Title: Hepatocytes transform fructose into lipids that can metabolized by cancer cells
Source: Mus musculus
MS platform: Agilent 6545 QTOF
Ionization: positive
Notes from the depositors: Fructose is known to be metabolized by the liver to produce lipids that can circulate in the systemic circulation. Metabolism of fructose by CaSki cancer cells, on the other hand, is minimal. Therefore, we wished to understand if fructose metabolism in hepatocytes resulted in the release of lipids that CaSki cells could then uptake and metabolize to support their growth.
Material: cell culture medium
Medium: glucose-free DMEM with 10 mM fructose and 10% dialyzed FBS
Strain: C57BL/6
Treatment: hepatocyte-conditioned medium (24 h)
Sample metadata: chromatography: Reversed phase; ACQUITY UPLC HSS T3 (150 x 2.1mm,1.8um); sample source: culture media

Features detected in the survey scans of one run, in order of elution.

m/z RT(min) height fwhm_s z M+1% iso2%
682.0 11.00 3.8e2 11 - - -
470.4 11.00 3.2e2 4 - - -
892.5 11.02 3.5e2 14 - - -
616.5 11.03 5.2e2 152 - - -
214.9 11.03 4.0e2 15 - - -
748.8 11.04 4.0e2 4 - - -
716.4 11.05 2.9e2 8 - - -
374.3 11.06 2.5e2 3 - - -
358.3 11.07 5.4e2 6 - - -
1012.7 11.07 3.3e2 9 - - -
858.7 11.07 3.2e2 9 - - -
549.9 11.08 4.8e2 22 - - -
660.0 11.10 4.2e2 28 - - -
748.8 11.14 3.6e2 6 - - -
990.7 11.18 3.9e2 12 - - -
628.2 11.19 3.6e2 4 - - -
703.5 11.19 2.8e2 3 - - -
816.6 11.19 3.0e2 8 - - -
440.4 11.19 2.9e2 4 - - -
948.7 11.19 2.7e2 6 - - -
1036.8 11.21 3.2e2 6 - - -
748.8 11.23 4.0e2 3 - - -
716.4 11.23 3.5e2 26 - - -
484.4 11.24 3.7e2 20 - - -
681.5 11.24 3.6e2 10 - - -
904.7 11.24 2.7e2 6 - - -
527.9 11.24 4.2e2 16 - - -
214.9 11.24 3.0e2 14 - - -
528.4 11.27 4.6e2 87 - - -
654.8 11.27 3.7e2 3 - - -
505.9 11.29 4.2e2 4 - - -
992.7 11.30 4.1e2 11 - - -
858.7 11.31 3.8e2 9 - - -
748.8 11.31 3.4e2 3 - - -
505.4 11.32 5.4e2 13 - - -
860.7 11.32 3.5e2 7 - - -
638.0 11.32 3.2e2 4 - - -
484.4 11.33 3.1e2 2 - - -
224.9 11.34 3.7e2 31 - - -
792.8 11.37 5.2e2 7 - - -
593.9 11.37 4.8e2 18 - - -
816.6 11.37 3.2e2 3 - - -
748.7 11.37 3.1e2 5 - - -
681.5 11.39 3.8e2 9 - - -
892.5 11.39 3.3e2 9 - - -
610.8 11.39 2.4e2 3 - - -
704.5 11.40 3.4e2 16 - - -
483.4 11.41 4.5e2 9 - - -
456.8 11.44 5.2e2 28 - - -
748.8 11.44 4.7e2 11 - - -
948.7 11.44 4.6e2 12 1 54 -
549.9 11.44 3.6e2 11 - - -
990.7 11.44 3.4e2 15 - - -
632.8 11.44 2.8e2 7 - - -
337.3 11.46 3.2e2 4 - - -
1012.7 11.46 2.9e2 6 - - -
704.5 11.47 3.3e2 3 - - -
214.9 11.48 3.6e2 10 - - -
473.4 11.49 2.9e2 3 - - -
484.4 11.50 4.3e2 7 - - -
236.9 11.50 3.9e2 7 - - -
440.5 11.51 3.5e2 9 - - -
659.5 11.52 3.4e2 8 - - -
904.7 11.55 5.5e2 19 1 53 -
704.5 11.58 2.6e2 3 - - -
760.5 11.58 4.0e2 31 - - -
414.3 11.58 3.6e2 4 - - -
440.5 11.58 3.6e2 3 - - -
880.7 11.59 2.7e2 4 - - -
492.4 11.60 4.9e2 6 - - -
892.5 11.60 2.4e2 5 - - -
527.4 11.61 4.6e2 19 - - -
484.4 11.66 4.0e2 12 - - -
549.9 11.66 3.5e2 4 - - -
858.7 11.67 3.7e2 24 - - -
681.5 11.68 2.8e2 5 - - -
214.9 11.69 3.8e2 6 - - -
772.6 11.69 3.8e2 4 - - -
324.3 11.70 5.0e2 7 - - -
615.5 11.72 4.4e2 18 - - -
412.9 11.72 3.3e2 9 - - -
748.8 11.73 3.3e2 5 - - -
892.5 11.73 2.8e2 3 - - -
880.7 11.74 2.7e2 3 - - -
483.4 11.75 3.4e2 5 - - -
748.8 11.78 2.9e2 6 - - -
484.4 11.82 3.2e2 5 - - -
236.9 11.82 3.7e2 17 - - -
412.9 11.82 3.0e2 3 - - -
473.4 11.84 4.4e2 10 - - -
413.3 11.84 3.2e2 4 - - -
315.2 11.85 3.5e2 4 - - -
892.5 11.85 2.7e2 6 - - -
505.4 11.87 2.9e2 6 - - -
483.4 11.88 3.2e2 7 - - -
748.7 11.92 3.1e2 7 - - -
478.4 11.92 2.8e2 6 - - -
904.7 11.94 3.0e2 15 - - -
654.8 11.95 2.4e2 5 - - -
748.8 11.97 2.9e2 5 - - -
